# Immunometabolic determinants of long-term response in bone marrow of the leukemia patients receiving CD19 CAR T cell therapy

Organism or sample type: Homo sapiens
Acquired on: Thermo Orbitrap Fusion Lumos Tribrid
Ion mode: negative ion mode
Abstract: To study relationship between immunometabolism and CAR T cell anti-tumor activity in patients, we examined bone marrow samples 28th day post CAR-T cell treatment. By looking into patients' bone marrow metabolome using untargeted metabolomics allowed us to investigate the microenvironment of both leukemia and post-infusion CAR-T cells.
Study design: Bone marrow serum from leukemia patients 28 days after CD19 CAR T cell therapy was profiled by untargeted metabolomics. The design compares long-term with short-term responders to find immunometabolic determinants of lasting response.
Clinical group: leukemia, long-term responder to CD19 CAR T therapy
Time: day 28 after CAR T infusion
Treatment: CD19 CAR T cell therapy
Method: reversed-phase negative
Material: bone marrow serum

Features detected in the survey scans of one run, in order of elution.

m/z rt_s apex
491.034 559 6.1e5
425.043 559 2.3e5
411.203 560 1.3e6
392.998 561 8.2e5
340.985 561 6.7e5
433.030 561 5.5e5
519.008 561 5.3e5
509.060 561 5.1e5
409.030 561 4.8e5
443.034 561 4.7e5
413.042 561 4.7e5
453.036 561 4.7e5
448.987 561 4.5e5
581.044 561 4.2e5
402.983 561 2.9e5
380.980 561 2.6e5
441.071 561 1.4e6
165.056 561 1.2e6
361.127 561 1.1e6
419.014 561 9.9e5
387.007 561 8.6e5
427.002 561 8.0e5
571.041 561 4.0e5
595.022 561 3.8e5
485.043 561 3.3e5
320.979 561 3.2e5
513.056 561 2.7e5
360.992 562 6.6e5
494.325 562 1.1e6
372.991 562 9.7e5
439.021 562 6.9e5
178.297 562 6.4e5
449.043 562 4.8e5
475.040 562 4.6e5
368.979 562 3.9e5
553.050 562 3.8e5
527.269 562 3.7e5
550.352 562 3.1e5
575.054 562 2.9e5
331.192 563 1.1e6
521.005 563 7.0e5
449.328 563 5.7e5
412.986 563 4.9e5
481.050 563 4.2e5
555.047 563 3.4e5
452.999 564 9.1e5
464.999 564 9.1e5
348.992 564 8.2e5
451.021 564 7.2e5
420.993 564 6.9e5
489.018 564 6.6e5
513.036 564 6.6e5
493.030 564 6.2e5
282.981 564 5.2e5
351.025 564 2.5e5
491.015 565 8.1e5
404.999 565 6.8e5
509.044 565 4.2e5
485.005 565 8.6e5
575.034 565 3.6e5
444.993 566 6.3e5
178.295 566 6.0e5
312.172 566 5.2e5
524.999 566 4.5e5
555.028 566 4.2e5
436.987 566 4.0e5
229.054 566 2.9e5
474.983 566 2.4e5
437.005 566 8.1e5
483.027 566 6.2e5
447.312 566 5.3e5
565.032 566 3.4e5
414.983 566 3.1e5
361.029 566 2.3e5
460.987 567 3.1e5
516.993 567 3.0e5
519.046 567 2.6e5
471.027 568 6.3e5
299.223 568 4.6e5
827.564 568 3.0e5
236.979 568 2.7e5
523.040 568 4.6e5
545.043 569 4.3e5
599.035 569 3.8e5
306.982 569 2.9e5
503.034 569 5.3e5
573.018 569 3.6e5
331.189 570 9.3e5
422.990 570 4.2e5
438.983 570 2.6e5
130.993 570 2.5e5
433.333 571 7.9e5
315.254 571 7.2e5
547.041 571 3.8e5
593.025 571 3.6e5
619.022 571 2.5e5
209.004 571 2.5e5
501.307 571 6.5e5
851.564 571 2.5e5
474.263 572 1.1e6
487.040 572 4.1e5
450.983 572 3.6e5
538.996 572 3.5e5
513.056 572 2.8e5
431.317 572 1.2e6
495.331 572 5.4e5
591.354 572 5.1e5
493.050 572 4.4e5
505.049 572 3.1e5
313.239 574 3.3e5
479.338 575 5.7e5
525.056 575 3.7e5
609.038 575 2.7e5
433.333 575 7.8e5
466.330 576 6.5e5
371.190 576 6.3e5
410.990 576 4.6e5
246.981 576 2.6e5
469.011 577 8.0e5
551.015 577 3.9e5
497.043 577 3.7e5
526.996 577 3.5e5
506.989 577 3.3e5
536.999 577 2.7e5
585.038 577 2.5e5
315.254 577 1.3e6
719.535 577 7.0e5
509.005 577 5.9e5
515.034 577 5.6e5
458.989 577 5.2e5
446.990 577 4.3e5
482.989 577 4.1e5
492.993 577 4.0e5
507.046 577 3.9e5
390.982 577 3.7e5
565.031 577 3.4e5
872.562 577 3.3e5
535.040 577 3.2e5
484.986 577 2.8e5
402.983 577 2.6e5
116.996 577 2.2e5
487.328 578 9.9e5
339.200 578 6.7e5
487.002 578 6.5e5
490.995 578 6.5e5
475.002 578 6.2e5
521.024 578 6.2e5
242.987 578 6.1e5
248.996 578 5.9e5
454.996 578 5.8e5
505.031 578 5.4e5
533.024 578 4.9e5
525.037 578 4.6e5
514.996 578 4.6e5
470.989 578 4.6e5
535.002 578 4.6e5
547.002 578 4.0e5
414.983 578 3.7e5
497.061 578 3.7e5
471.046 578 3.6e5
494.989 578 3.5e5
573.037 578 3.5e5
529.068 578 3.4e5
527.052 578 3.3e5
244.985 578 3.1e5
265.010 578 2.7e5
218.988 578 2.5e5
431.317 578 8.8e5
502.995 578 5.0e5
471.242 578 4.7e5
567.008 578 3.9e5
553.031 578 3.6e5
607.022 578 3.2e5
462.983 578 2.6e5
595.386 579 6.6e5
197.003 579 2.9e5
176.998 579 2.6e5
557.043 579 2.5e5
366.982 580 3.1e5
426.983 581 3.1e5
307.019 581 2.5e5
178.296 581 6.9e5
580.362 581 4.1e5
583.001 581 2.5e5
347.223 582 5.5e5
121.044 582 2.6e5
347.163 583 3.8e5
564.330 583 3.1e5
579.008 583 3.0e5
313.239 583 2.8e5
553.050 583 2.8e5
427.040 583 2.7e5
323.223 584 5.9e5
563.053 584 3.4e5
571.021 584 3.4e5
529.267 585 5.1e5
720.539 585 3.1e5
285.207 585 3.7e5
583.021 585 2.9e5
559.002 585 2.8e5
